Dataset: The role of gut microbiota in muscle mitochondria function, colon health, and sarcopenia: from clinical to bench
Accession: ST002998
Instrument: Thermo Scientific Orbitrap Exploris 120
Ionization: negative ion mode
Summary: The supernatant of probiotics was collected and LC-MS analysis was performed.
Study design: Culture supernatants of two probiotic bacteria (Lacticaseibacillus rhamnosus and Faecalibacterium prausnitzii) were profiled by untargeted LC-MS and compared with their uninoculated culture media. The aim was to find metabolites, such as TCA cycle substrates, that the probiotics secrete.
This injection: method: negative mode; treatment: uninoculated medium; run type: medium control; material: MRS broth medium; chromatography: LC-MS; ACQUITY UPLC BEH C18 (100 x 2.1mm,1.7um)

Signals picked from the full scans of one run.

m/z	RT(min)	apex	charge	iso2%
941.5	0.91	1.8e5	-	-
364.1	0.91	1.4e5	-	-
739.4	0.91	1.2e5	-	-
199.1	0.92	8.0e5	-	-
804.4	0.92	6.1e5	1	-
857.4	0.92	5.9e5	1	-
356.1	0.92	3.1e5	-	-
824.4	0.92	2.4e5	-	-
467.2	0.92	2.3e5	-	-
677.4	0.92	1.9e5	-	-
773.4	0.92	1.6e5	-	-
721.4	0.92	1.5e5	-	-
416.1	0.92	1.2e5	-	-
146.0	0.92	7.9e4	-	-
431.2	0.92	7.1e4	-	-
221.1	0.93	1.6e6	-	-
242.5	0.93	6.9e5	-	-
178.0	0.93	5.9e5	-	-
288.1	0.93	3.0e5	-	-
137.1	0.93	2.4e5	-	-
385.1	0.93	1.5e5	-	-
375.2	0.93	7.1e4	-	-
80.0	0.95	1.0e6	-	-
93.0	0.95	6.2e5	-	-
104.0	0.95	4.1e5	-	-
340.1	0.95	3.5e5	-	-
901.4	0.95	3.4e5	1	-
280.1	0.95	2.1e5	-	-
817.4	0.95	1.6e5	-	-
353.2	0.95	8.7e4	-	-
337.1	0.95	8.4e4	-	-
196.1	0.96	1.5e6	-	-
781.4	0.96	6.7e5	1	-
152.0	0.96	3.6e5	-	-
764.4	0.96	2.5e5	1	-
74.0	0.96	1.7e5	-	-
394.1	0.96	1.1e5	-	-
411.2	0.96	7.7e4	-	-
388.1	0.96	7.2e4	-	-
397.1	0.96	7.2e4	-	-
209.1	0.97	8.8e5	-	-
174.1	0.97	7.6e5	-	-
108.0	0.97	6.2e5	-	-
848.5	0.97	3.9e5	1	-
331.1	0.97	3.9e5	-	-
427.1	0.97	1.7e5	1	-
499.2	0.97	1.3e5	-	-
390.2	0.97	1.2e5	-	-
208.1	0.98	3.4e5	-	-
865.5	0.99	1.2e6	1	14
190.1	0.99	7.1e5	-	-
187.0	0.99	5.5e5	-	-
454.1	0.99	2.1e5	-	-
483.2	0.99	2.0e5	-	-
100.0	0.99	1.8e5	-	-
165.1	1.00	1.3e6	-	-
363.1	1.00	3.8e5	-	-
868.4	1.00	1.7e5	-	-
379.2	1.00	8.9e4	-	-
160.1	1.01	3.8e5	-	-
223.1	1.01	3.5e5	-	-
445.2	1.01	6.7e4	-	-
157.1	1.02	1.7e6	-	-
244.1	1.02	1.3e6	-	-
224.1	1.02	8.1e5	1	-
315.1	1.02	5.3e5	-	-
336.1	1.02	3.9e5	-	-
329.2	1.02	3.3e5	-	-
433.1	1.02	1.5e5	-	-
409.1	1.02	1.3e5	-	-
414.2	1.02	1.1e5	-	-
344.1	1.02	8.1e4	-	-
407.2	1.02	7.3e4	-	-
236.1	1.03	1.2e6	-	-
156.0	1.03	7.6e5	-	-
322.1	1.03	4.1e5	-	-
390.2	1.03	2.4e5	-	-
405.2	1.03	1.7e5	-	-
362.2	1.03	1.4e5	-	-
484.2	1.03	6.3e4	-	-
84.0	1.04	8.7e5	-	-
305.2	1.04	5.3e5	-	-
351.1	1.04	2.8e5	-	-
312.1	1.04	2.6e5	-	-
176.1	1.04	2.5e5	-	-
376.2	1.04	1.1e5	-	-
403.2	1.04	8.5e4	-	-
145.0	1.06	4.5e5	-	-
281.2	1.07	2.2e5	-	-
404.1	1.07	1.4e5	-	-
248.0	1.07	8.3e4	-	-
337.1	1.07	7.5e4	-	-
421.1	1.07	7.5e4	-	-
228.1	1.08	1.5e6	-	-
301.1	1.08	1.4e6	1	-
295.1	1.08	1.3e6	-	-
909.5	1.08	7.9e5	1	18
279.1	1.08	6.5e5	-	-
255.2	1.08	6.4e5	-	-
310.1	1.08	5.2e5	-	-
378.2	1.08	3.5e5	-	-
182.1	1.08	3.1e5	-	-
320.1	1.08	2.8e5	-	-
892.5	1.08	2.4e5	-	-
218.1	1.08	2.1e5	-	-
808.5	1.08	1.3e5	-	-
420.1	1.08	1.1e5	-	-
428.1	1.08	1.0e5	-	-
828.4	1.08	5.8e4	-	-
220.1	1.09	1.7e6	-	-
183.0	1.09	1.7e6	-	-
139.0	1.09	1.4e6	-	-
267.1	1.09	1.3e6	-	-
260.1	1.09	1.0e6	-	-
254.1	1.09	1.0e6	-	-
311.1	1.09	7.1e5	-	-
285.2	1.09	5.1e5	-	-
329.1	1.09	4.6e5	-	-
825.5	1.09	3.5e5	1	-
953.5	1.09	2.1e5	-	-
353.1	1.09	1.9e5	-	-
375.1	1.09	1.6e5	-	-
372.1	1.09	9.3e4	-	-
454.1	1.09	6.8e4	-	-
885.4	1.09	5.3e4	-	-
348.0	1.10	8.8e5	-	-
332.0	1.10	5.7e5	-	-
252.0	1.10	5.0e5	-	-
373.1	1.10	2.0e5	-	-
406.1	1.11	2.2e5	1	-
94.0	1.11	1.4e5	-	-
912.5	1.11	1.1e5	-	-
1020.5	1.11	9.7e4	-	-
284.3	1.11	8.9e4	-	-
167.1	1.12	8.0e5	-	-
191.0	1.12	6.6e5	-	-
402.1	1.12	5.5e5	-	-
138.0	1.12	2.3e5	-	-
954.5	1.12	1.2e5	-	-
936.5	1.12	6.6e4	-	-
1064.5	1.12	5.8e4	-	-
434.1	1.13	2.9e5	-	-
272.2	1.13	1.9e5	-	-
869.5	1.13	1.4e5	1	-
433.2	1.13	8.7e4	-	-
431.2	1.13	6.2e4	-	-
383.1	1.14	1.5e6	1	-
350.1	1.14	7.3e5	-	-
498.3	1.14	4.4e5	1	-
193.0	1.14	3.1e5	-	-
392.1	1.14	2.8e5	-	-
208.1	1.14	2.6e5	-	-
173.1	1.14	1.7e5	-	-
457.1	1.14	1.6e5	-	-
505.2	1.14	1.6e5	-	-
426.1	1.14	4.6e4	-	-
324.1	1.16	3.1e5	-	-
1041.5	1.16	1.3e5	-	-
997.5	1.16	8.0e4	-	-
452.1	1.16	6.7e4	-	-
523.2	1.16	6.2e4	-	-
188.0	1.18	5.2e5	-	-
441.2	1.18	1.2e5	-	-
462.2	1.18	8.1e4	-	-
503.0	1.18	6.9e4	-	-
957.5	1.18	6.1e4	-	-
471.2	1.18	5.9e4	-	-
309.1	1.19	1.5e6	-	-
369.1	1.19	1.5e6	1	-
352.1	1.19	1.1e6	-	-
361.1	1.19	5.0e5	-	-
419.2	1.19	1.4e5	-	-
1042.5	1.19	1.0e5	-	-
418.1	1.19	9.1e4	-	-
439.2	1.19	7.2e4	-	-
330.1	1.20	1.7e6	-	-
295.1	1.20	1.0e6	-	-
91.0	1.20	1.4e5	-	-
554.2	1.20	1.3e5	-	-
553.2	1.20	1.1e5	-	-
472.1	1.20	1.0e5	-	-
433.2	1.20	1.0e5	-	-
417.1	1.20	5.8e4	-	-
331.1	1.21	1.3e6	-	-
340.1	1.21	1.2e6	-	-
333.0	1.21	9.6e5	-	-
343.1	1.21	6.2e5	-	-
232.0	1.21	5.7e5	-	-
284.1	1.21	4.9e5	-	-
429.1	1.21	4.5e5	1	-
396.1	1.21	3.2e5	-	-
461.2	1.21	2.6e5	-	-
448.1	1.21	1.4e5	-	-
524.3	1.21	1.3e5	-	-
435.1	1.21	9.7e4	-	-
504.3	1.21	9.5e4	-	-
956.5	1.21	9.1e4	-	-
465.1	1.21	8.8e4	-	-
380.1	1.21	8.5e4	-	-
400.2	1.21	8.3e4	-	-
399.1	1.21	8.1e4	-	-
411.1	1.22	5.0e5	-	-
347.1	1.22	4.3e5	-	-
367.1	1.22	4.2e5	-	-
339.1	1.22	1.3e5	-	-
501.1	1.22	9.4e4	-	-
453.1	1.22	6.4e4	-	-
133.0	1.23	9.6e5	-	-
376.2	1.23	5.0e5	-	-
408.0	1.23	2.4e5	-	-
355.1	1.23	2.3e5	-	-
381.1	1.23	1.7e5	-	-
479.2	1.23	1.7e5	-	-
338.1	1.23	1.4e5	-	-
427.1	1.23	6.9e4	-	-
394.1	1.23	5.8e4	-	-
1085.6	1.23	5.2e4	-	-
235.1	1.24	1.6e6	-	-
184.1	1.24	9.8e5	-	-
262.1	1.24	7.1e5	-	-
253.1	1.24	4.8e5	-	-
356.3	1.24	2.8e5	-	-
224.1	1.24	2.2e5	-	-
521.2	1.24	2.2e5	-	-
368.1	1.24	2.1e5	-	-
477.2	1.24	1.8e5	-	-
397.1	1.24	1.6e5	-	-
246.1	1.24	1.6e5	-	-
459.2	1.24	1.1e5	-	-
373.2	1.24	6.0e4	-	-
469.1	1.24	5.4e4	-	-
169.1	1.25	9.6e5	-	-
86.0	1.25	2.3e5	-	-
277.1	1.25	2.2e5	-	-
321.1	1.25	1.7e5	-	-
205.0	1.27	9.0e5	-	-
929.5	1.27	3.2e5	-	-
424.1	1.27	2.1e5	-	-
931.5	1.27	1.3e5	-	-
154.1	1.27	1.2e5	-	-
140.0	1.28	1.0e6	-	-
172.0	1.28	7.1e5	-	-
125.0	1.28	4.0e5	-	-
413.1	1.28	1.8e5	-	-
378.1	1.29	5.6e5	-	-
405.1	1.29	4.5e5	-	-
255.0	1.29	4.2e5	-	-
187.0	1.29	2.9e5	-	-
212.0	1.30	1.5e6	-	-
291.1	1.30	1.2e6	-	-
421.1	1.30	4.6e5	-	-
889.5	1.30	2.4e5	-	-
152.0	1.30	2.3e5	-	-
276.1	1.31	1.3e6	-	-
377.1	1.31	5.1e5	-	-
401.1	1.31	4.9e5	-	-
409.1	1.31	3.5e5	-	-
306.1	1.32	1.4e6	-	-
110.0	1.32	9.2e5	-	-
300.0	1.32	6.3e5	-	-
259.0	1.32	6.3e5	-	-
328.1	1.32	4.3e5	-	-
412.2	1.32	2.6e5	-	-
70.3	1.34	2.6e5	-	-
251.0	1.36	2.4e5	-	-
287.1	1.38	9.1e5	-	-
797.4	1.38	3.0e5	-	-
292.1	1.39	7.2e5	-	-
294.1	1.39	2.4e5	-	-
264.1	1.39	2.1e5	-	-
317.1	1.40	1.1e6	-	-
234.1	1.40	9.7e5	-	-
367.1	1.40	8.5e5	-	-
973.5	1.40	5.8e5	1	-
273.1	1.40	5.2e5	-	-
411.1	1.40	4.9e5	-	-
442.1	1.40	3.3e5	-	-
319.1	1.40	3.1e5	-	-
841.4	1.40	2.8e5	-	-
371.1	1.40	2.4e5	-	-
933.5	1.40	1.8e5	-	-
359.1	1.40	1.7e5	-	-
94.9	1.41	1.8e6	-	-
299.1	1.41	1.7e6	-	-
231.0	1.41	1.2e6	-	-
237.0	1.41	1.2e6	-	-
217.0	1.41	1.1e6	-	-
228.0	1.41	1.0e6	-	-
242.0	1.41	9.8e5	-	-
146.0	1.41	9.0e5	-	-
183.0	1.41	8.8e5	-	-
269.1	1.41	8.3e5	-	-
226.0	1.41	7.8e5	-	-
175.0	1.41	6.5e5	-	-
148.0	1.41	6.4e5	-	-
284.1	1.41	5.4e5	-	-
357.0	1.41	4.0e5	-	-
1017.5	1.41	3.5e5	-	-
392.2	1.41	3.2e5	-	-
96.9	1.41	2.8e5	-	-
369.1	1.41	2.5e5	-	-
527.3	1.41	1.8e5	-	-
173.0	1.42	1.4e6	-	-
301.1	1.42	6.5e5	-	-
79.0	1.42	6.3e5	-	-
125.0	1.42	5.5e5	-	-
108.9	1.42	4.2e5	-	-
260.1	1.42	3.5e5	-	-
99.0	1.43	9.0e5	-	-
358.1	1.43	6.3e5	-	-
150.1	1.43	5.0e5	-	-
80.0	1.43	3.4e5	-	-
210.0	1.43	3.2e5	-	-
263.1	1.43	3.2e5	-	-
220.1	1.44	1.1e6	-	-
256.1	1.44	1.0e6	-	-
394.1	1.44	1.0e6	1	-
75.5	1.44	3.6e5	-	-
360.1	1.44	2.4e5	-	-
142.0	1.44	1.9e5	-	-
157.0	1.45	8.7e5	-	-
216.1	1.45	2.9e5	-	-
196.0	1.47	1.4e6	-	-
428.1	1.47	8.8e5	-	-
246.1	1.47	7.9e5	-	-
73.0	1.47	3.5e5	-	-
198.1	1.48	1.3e6	-	-
503.2	1.48	8.9e5	-	-
583.2	1.48	6.3e5	-	-
100.0	1.48	4.8e5	-	-
354.1	1.48	4.6e5	-	-
453.2	1.48	4.2e5	-	-
342.2	1.48	2.7e5	-	-
81.5	1.48	2.0e5	-	-
105.0	1.49	1.6e6	-	-
356.1	1.49	1.2e6	-	-
524.2	1.49	1.1e6	1	-
84.0	1.49	1.0e6	-	-
468.2	1.49	6.8e5	1	-
541.2	1.49	6.5e5	-	-
255.2	1.49	5.2e5	-	-
424.1	1.49	4.5e5	-	-
434.1	1.49	4.0e5	1	-
538.3	1.49	3.2e5	-	-
322.1	1.49	3.1e5	-	-
510.2	1.49	2.2e5	-	-
625.2	1.49	2.1e5	-	-
383.2	1.49	2.0e5	-	-
398.2	1.50	1.4e6	-	-
400.1	1.50	8.6e5	-	-
217.0	1.50	6.2e5	-	-
552.2	1.51	1.6e6	1	-
350.1	1.51	5.3e5	-	-
180.1	1.51	4.6e5	-	-
203.1	1.51	4.5e5	-	-
419.1	1.51	3.5e5	-	-
609.3	1.51	2.2e5	-	-
270.1	1.52	1.4e6	-	-
204.1	1.52	4.2e5	-	-
396.1	1.52	4.1e5	-	-
463.2	1.52	3.7e5	-	-
210.1	1.52	2.9e5	-	-
333.1	1.52	2.1e5	-	-
456.2	1.53	7.8e5	-	-
436.1	1.53	6.0e5	-	-
397.1	1.53	5.0e5	-	-
348.1	1.53	4.9e5	-	-
263.1	1.54	1.7e6	-	-
182.0	1.54	1.6e6	-	-
271.2	1.54	1.4e6	1	-
274.1	1.54	7.4e5	-	-
340.2	1.54	5.6e5	-	-
444.1	1.54	5.2e5	-	-
208.0	1.54	2.9e5	-	-
239.1	1.54	2.8e5	-	-
120.0	1.54	2.3e5	-	-
442.1	1.54	2.0e5	-	-
195.0	1.55	6.8e5	-	-
159.0	1.55	5.7e5	-	-
343.1	1.55	3.5e5	-	-
491.1	1.55	2.5e5	-	-
471.1	1.55	1.5e5	-	-
290.1	1.56	5.9e5	-	-
183.0	1.56	5.2e5	-	-
405.1	1.56	4.7e5	-	-
126.0	1.56	2.7e5	-	-
513.2	1.58	8.3e4	-	-
384.1	1.59	1.4e6	1	-
235.1	1.59	5.9e5	-	-
124.1	1.59	4.6e5	-	-
455.2	1.59	4.0e5	-	-
127.0	1.59	2.9e5	-	-
359.2	1.59	2.9e5	-	-
378.2	1.59	1.6e5	-	-
253.1	1.59	1.4e5	-	-
209.1	1.59	1.2e5	-	-
508.2	1.59	8.7e4	-	-
391.1	1.59	8.1e4	-	-
417.2	1.59	8.0e4	-	-
473.2	1.60	1.2e6	1	-
